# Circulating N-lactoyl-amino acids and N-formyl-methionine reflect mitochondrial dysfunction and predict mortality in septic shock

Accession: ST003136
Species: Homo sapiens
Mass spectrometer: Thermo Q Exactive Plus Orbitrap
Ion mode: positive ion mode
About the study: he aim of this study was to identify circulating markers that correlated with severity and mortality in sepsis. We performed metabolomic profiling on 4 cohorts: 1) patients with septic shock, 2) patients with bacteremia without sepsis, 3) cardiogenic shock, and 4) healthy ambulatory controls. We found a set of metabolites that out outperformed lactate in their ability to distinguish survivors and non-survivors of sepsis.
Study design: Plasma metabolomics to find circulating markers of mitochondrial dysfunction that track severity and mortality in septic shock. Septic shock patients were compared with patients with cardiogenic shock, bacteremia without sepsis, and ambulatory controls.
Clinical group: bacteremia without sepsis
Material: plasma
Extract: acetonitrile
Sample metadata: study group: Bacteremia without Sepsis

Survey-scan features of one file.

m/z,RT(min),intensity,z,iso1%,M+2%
136.048,3.94,3.8e4,-,-,-
200.004,3.94,3.7e4,-,-,-
270.170,3.96,4.2e5,1,15,-
220.119,3.96,9.0e4,-,-,-
174.998,3.96,7.0e4,-,-,-
236.998,3.96,6.9e4,-,-,-
238.071,3.96,6.5e4,-,-,-
281.113,3.96,5.3e4,-,-,-
153.055,3.96,4.1e4,-,-,-
75.055,3.98,2.0e5,-,-,-
158.027,3.98,2.0e5,-,-,-
195.113,3.98,7.5e4,-,-,-
275.106,3.98,5.1e4,-,-,-
227.053,3.98,4.7e4,-,-,-
160.133,4.00,2.6e5,-,-,-
104.992,4.00,2.1e5,-,-,-
181.097,4.00,7.6e4,-,-,-
251.128,4.00,6.9e4,-,-,-
205.051,4.00,6.0e4,-,-,-
139.988,4.00,3.9e4,-,-,-
144.080,4.02,4.5e5,-,-,-
244.154,4.02,4.2e5,1,17,-
73.076,4.02,1.4e5,-,-,-
176.038,4.02,7.5e4,-,-,-
159.970,4.02,4.4e4,-,-,-
138.091,4.02,3.8e4,-,-,-
157.076,4.04,4.7e5,-,-,-
475.133,4.04,3.5e5,1,31,-
265.035,4.04,2.6e5,-,-,-
175.086,4.04,2.5e5,-,-,-
176.128,4.04,1.2e5,-,-,-
183.069,4.04,1.2e5,-,-,-
138.055,4.04,9.9e4,-,-,-
431.169,4.06,8.5e5,1,19,-
206.095,4.06,5.9e5,-,-,-
170.060,4.06,5.2e5,-,-,-
117.057,4.06,3.5e5,-,-,-
679.222,4.06,3.2e5,-,-,-
143.073,4.06,3.1e5,-,-,-
462.196,4.06,2.8e5,-,-,-
701.204,4.06,2.7e5,-,-,-
467.152,4.06,2.1e5,-,-,-
74.023,4.06,1.9e5,-,-,-
142.065,4.06,1.8e5,-,-,-
453.151,4.06,1.7e5,-,-,-
285.144,4.06,1.7e5,-,-,-
338.150,4.06,1.6e5,-,-,-
228.076,4.06,1.3e5,-,-,-
221.092,4.06,1.3e5,-,-,-
218.093,4.06,1.3e5,-,-,-
219.076,4.06,1.3e5,-,-,-
427.160,4.06,1.0e5,-,-,-
190.098,4.06,8.2e4,-,-,-
111.092,4.06,7.5e4,-,-,-
643.332,4.06,7.0e4,-,-,-
489.134,4.06,6.9e4,-,-,-
91.054,4.08,1.0e6,1,7,-
130.065,4.08,6.3e5,1,14,-
611.344,4.08,2.4e5,1,42,-
189.068,4.08,2.3e5,-,-,-
115.054,4.08,1.9e5,-,-,-
160.076,4.08,1.5e5,-,-,-
291.031,4.08,1.2e5,-,-,-
263.150,4.08,1.0e5,-,-,-
128.933,4.08,7.4e4,-,-,-
314.147,4.08,6.2e4,-,-,-
87.055,4.08,5.3e4,-,-,-
287.160,4.10,3.4e5,-,-,-
281.031,4.10,2.5e5,-,-,-
119.073,4.10,2.1e5,-,-,-
386.238,4.10,1.7e5,-,-,-
305.186,4.10,1.6e5,-,-,-
282.027,4.10,1.6e5,-,-,-
164.074,4.10,1.6e5,-,-,-
758.568,4.10,1.6e5,1,43,-
155.045,4.10,8.7e4,-,-,-
78.046,4.10,8.4e4,-,-,-
308.172,4.10,8.4e4,-,-,-
229.154,4.10,6.8e4,-,-,-
133.097,4.10,6.1e4,-,-,-
158.081,4.10,5.9e4,-,-,-
145.076,4.10,5.9e4,-,-,-
136.076,4.12,1.1e6,-,-,-
190.086,4.12,9.0e5,-,-,-
207.112,4.12,6.5e5,1,21,-
188.176,4.12,6.1e5,-,-,-
114.091,4.12,4.8e5,1,9,-
77.038,4.12,4.2e5,-,-,-
93.070,4.12,3.2e5,-,-,-
163.086,4.12,3.0e5,-,-,-
436.122,4.12,2.7e5,-,-,-
200.140,4.12,2.5e5,-,-,-
148.076,4.12,2.2e5,-,-,-
102.046,4.12,2.2e5,-,-,-
387.085,4.12,2.1e5,-,-,-
79.054,4.12,2.0e5,-,-,-
367.063,4.12,2.0e5,-,-,-
174.055,4.12,1.9e5,-,-,-
164.925,4.12,1.9e5,-,-,-
115.075,4.12,1.8e5,-,-,-
105.070,4.12,1.8e5,-,-,-
198.062,4.12,1.8e5,-,-,-
479.127,4.12,1.6e5,-,-,-
389.045,4.12,1.6e5,-,-,-
342.212,4.12,1.6e5,-,-,-
264.126,4.12,1.4e5,-,-,-
183.076,4.12,1.2e5,-,-,-
659.328,4.12,1.1e5,-,-,-
380.256,4.12,1.0e5,-,-,-
305.162,4.12,1.0e5,-,-,-
448.077,4.12,9.9e4,-,-,-
97.040,4.12,9.6e4,-,-,-
116.082,4.12,9.4e4,-,-,-
71.049,4.12,9.1e4,-,-,-
760.583,4.12,8.8e4,-,-,-
345.213,4.12,7.6e4,-,-,-
79.053,4.12,7.4e4,-,-,-
120.802,4.12,7.4e4,-,-,-
284.022,4.12,7.3e4,-,-,-
279.102,4.12,7.1e4,-,-,-
142.061,4.12,6.9e4,-,-,-
155.082,4.12,6.1e4,-,-,-
117.066,4.12,5.4e4,-,-,-
417.166,4.12,5.1e4,-,-,-
253.056,4.14,1.0e6,-,-,-
247.048,4.14,9.1e5,1,16,-
220.064,4.14,7.9e5,-,-,-
281.113,4.14,4.8e5,-,-,-
303.095,4.14,4.8e5,-,-,-
85.028,4.14,4.2e5,-,-,-
228.026,4.14,3.6e5,-,-,-
234.167,4.14,2.9e5,-,-,-
593.333,4.14,2.9e5,1,47,-
397.111,4.14,2.7e5,-,-,-
371.123,4.14,2.6e5,-,-,-
591.317,4.14,2.6e5,1,35,-
275.124,4.14,2.3e5,-,-,-
646.416,4.14,2.1e5,-,-,-
206.045,4.14,2.1e5,-,-,-
236.171,4.14,1.8e5,-,-,-
409.067,4.14,1.5e5,-,-,-
214.143,4.14,1.4e5,-,-,-
534.311,4.14,1.3e5,-,-,-
288.108,4.14,8.8e4,-,-,-
147.113,4.14,6.9e4,-,-,-
323.054,4.14,6.5e4,-,-,-
74.071,4.14,6.1e4,-,-,-
242.046,4.16,3.3e5,-,-,-
130.050,4.16,3.2e5,-,-,-
261.094,4.16,2.8e5,-,-,-
490.286,4.16,1.7e5,-,-,-
477.213,4.16,1.3e5,-,-,-
226.024,4.16,1.3e5,-,-,-
296.149,4.16,1.2e5,-,-,-
173.081,4.16,1.2e5,-,-,-
188.034,4.16,1.1e5,-,-,-
297.106,4.16,8.4e4,-,-,-
455.069,4.16,8.0e4,-,-,-
101.035,4.16,5.5e4,-,-,-
228.232,4.16,5.0e4,-,-,-
88.076,4.18,3.3e5,-,-,-
135.003,4.18,2.2e5,-,-,-
154.061,4.18,2.2e5,-,-,-
268.009,4.18,1.5e5,-,-,-
451.136,4.18,1.5e5,-,-,-
141.066,4.18,1.2e5,-,-,-
158.117,4.18,1.1e5,-,-,-
204.042,4.18,1.1e5,-,-,-
138.013,4.18,9.9e4,-,-,-
153.066,4.18,9.0e4,-,-,-
446.259,4.20,2.4e5,-,-,-
203.139,4.20,1.2e5,-,-,-
223.021,4.20,1.2e5,-,-,-
256.118,4.20,1.0e5,-,-,-
402.233,4.22,3.3e5,-,-,-
173.129,4.22,3.2e5,-,-,-
444.222,4.22,1.7e5,-,-,-
408.179,4.22,1.5e5,-,-,-
326.146,4.22,1.3e5,-,-,-
372.222,4.22,1.3e5,-,-,-
304.161,4.22,1.2e5,-,-,-
86.103,4.22,9.1e4,-,-,-
325.967,4.22,7.5e4,-,-,-
195.121,4.22,5.8e4,-,-,-
377.077,4.22,5.1e4,-,-,-
327.008,4.22,4.5e4,-,-,-
117.102,4.22,3.9e4,-,-,-
115.087,4.24,3.9e5,-,-,-
358.207,4.24,2.9e5,-,-,-
144.982,4.24,2.8e5,-,-,-
248.043,4.24,2.7e5,-,-,-
363.126,4.24,2.3e5,-,-,-
188.092,4.24,2.0e5,-,-,-
117.114,4.24,1.4e5,-,-,-
328.196,4.24,1.3e5,-,-,-
289.069,4.24,1.3e5,-,-,-
375.082,4.24,9.6e4,-,-,-
75.031,4.24,8.8e4,-,-,-
421.085,4.24,8.2e4,-,-,-
321.111,4.24,7.3e4,-,-,-
